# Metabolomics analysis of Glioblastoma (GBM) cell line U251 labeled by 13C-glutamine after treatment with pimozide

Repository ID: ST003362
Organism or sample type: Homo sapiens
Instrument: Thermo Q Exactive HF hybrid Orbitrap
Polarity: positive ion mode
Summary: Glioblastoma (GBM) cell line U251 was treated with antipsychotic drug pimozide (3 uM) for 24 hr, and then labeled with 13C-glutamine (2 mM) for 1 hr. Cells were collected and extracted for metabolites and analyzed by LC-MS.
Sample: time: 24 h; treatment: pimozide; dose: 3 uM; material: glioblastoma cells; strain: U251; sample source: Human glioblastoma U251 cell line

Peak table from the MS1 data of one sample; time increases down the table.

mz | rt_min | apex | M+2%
233.077 | 1.65 | 9.5e5 | -
203.102 | 1.65 | 3.9e5 | -
286.138 | 1.65 | 3.8e5 | -
152.071 | 1.65 | 2.7e5 | -
178.053 | 1.65 | 1.0e6 | -
139.050 | 1.65 | 1.0e6 | -
217.129 | 1.65 | 9.6e5 | -
145.097 | 1.65 | 9.2e5 | -
63.244 | 1.65 | 8.6e5 | -
199.131 | 1.65 | 4.2e5 | -
81.017 | 1.65 | 4.0e5 | -
556.192 | 1.65 | 1.1e6 | -
238.076 | 1.65 | 4.3e5 | -
350.181 | 1.65 | 3.7e5 | -
251.069 | 1.65 | 9.6e5 | -
61.011 | 1.65 | 8.9e5 | -
105.000 | 1.65 | 3.7e5 | -
299.170 | 1.65 | 7.2e5 | -
162.548 | 1.65 | 3.2e5 | -
647.189 | 1.66 | 1.0e6 | -
247.140 | 1.66 | 1.1e6 | -
334.086 | 1.66 | 8.4e5 | -
76.406 | 1.66 | 8.1e5 | -
303.190 | 1.66 | 7.2e5 | -
123.080 | 1.66 | 6.7e5 | -
233.101 | 1.66 | 5.9e5 | -
131.016 | 1.66 | 4.5e5 | -
77.148 | 1.66 | 3.2e5 | -
76.529 | 1.66 | 1.8e5 | -
108.081 | 1.66 | 2.0e5 | -
193.143 | 1.67 | 9.3e5 | -
333.083 | 1.67 | 6.8e5 | -
659.136 | 1.67 | 4.5e5 | -
639.152 | 1.67 | 3.6e5 | -
644.169 | 1.67 | 3.1e5 | -
75.798 | 1.67 | 2.6e5 | -
156.076 | 1.67 | 7.3e5 | -
94.065 | 1.67 | 4.2e5 | -
373.045 | 1.67 | 3.7e5 | -
74.096 | 1.67 | 3.3e5 | -
117.074 | 1.67 | 2.8e5 | -
266.115 | 1.67 | 4.0e5 | -
80.049 | 1.67 | 3.4e5 | -
328.074 | 1.67 | 3.0e5 | -
147.076 | 1.67 | 2.6e5 | -
193.120 | 1.67 | 2.6e5 | -
389.177 | 1.67 | 2.3e5 | -
88.112 | 1.67 | 2.2e5 | -
188.175 | 1.67 | 2.1e5 | -
79.050 | 1.67 | 1.9e5 | -
160.108 | 1.67 | 1.1e6 | -
374.036 | 1.67 | 6.9e5 | -
60.081 | 1.67 | 5.9e5 | -
175.119 | 1.67 | 5.8e5 | -
84.044 | 1.67 | 4.5e5 | -
178.134 | 1.67 | 4.1e5 | -
368.027 | 1.67 | 4.1e5 | -
86.060 | 1.67 | 4.0e5 | -
122.071 | 1.67 | 3.3e5 | -
280.091 | 1.67 | 3.3e5 | -
210.170 | 1.67 | 2.6e5 | -
257.053 | 1.67 | 1.2e6 | -
306.092 | 1.67 | 7.6e5 | -
379.053 | 1.67 | 4.9e5 | -
114.066 | 1.67 | 4.4e5 | -
90.055 | 1.67 | 3.9e5 | -
99.055 | 1.67 | 2.2e5 | -
83.060 | 1.67 | 1.6e5 | -
120.065 | 1.68 | 7.4e5 | -
88.058 | 1.68 | 5.9e5 | -
74.060 | 1.68 | 5.9e5 | -
64.016 | 1.68 | 2.7e5 | -
88.076 | 1.68 | 2.6e5 | -
126.022 | 1.68 | 2.6e5 | -
135.101 | 1.68 | 2.4e5 | -
172.133 | 1.68 | 2.1e5 | -
131.118 | 1.68 | 1.9e5 | -
178.107 | 1.68 | 1.8e5 | -
147.113 | 1.68 | 1.8e5 | -
246.096 | 1.68 | 5.4e5 | -
224.114 | 1.68 | 4.7e5 | -
174.075 | 1.68 | 3.6e5 | -
450.018 | 1.68 | 3.4e5 | -
466.013 | 1.68 | 3.3e5 | -
146.165 | 1.68 | 3.2e5 | -
197.001 | 1.68 | 3.1e5 | -
137.071 | 1.68 | 2.9e5 | -
203.223 | 1.68 | 2.1e5 | -
523.997 | 1.68 | 1.6e5 | -
89.071 | 1.68 | 1.6e5 | -
185.165 | 1.68 | 1.8e5 | -
173.078 | 1.68 | 5.3e5 | -
133.060 | 1.68 | 1.6e5 | -
151.070 | 1.68 | 1.5e5 | -
206.103 | 1.69 | 1.7e5 | -
429.038 | 1.69 | 1.6e5 | -
193.008 | 1.69 | 1.8e5 | -
290.009 | 1.69 | 6.2e5 | -
311.991 | 1.69 | 2.4e5 | -
183.101 | 1.69 | 2.3e5 | -
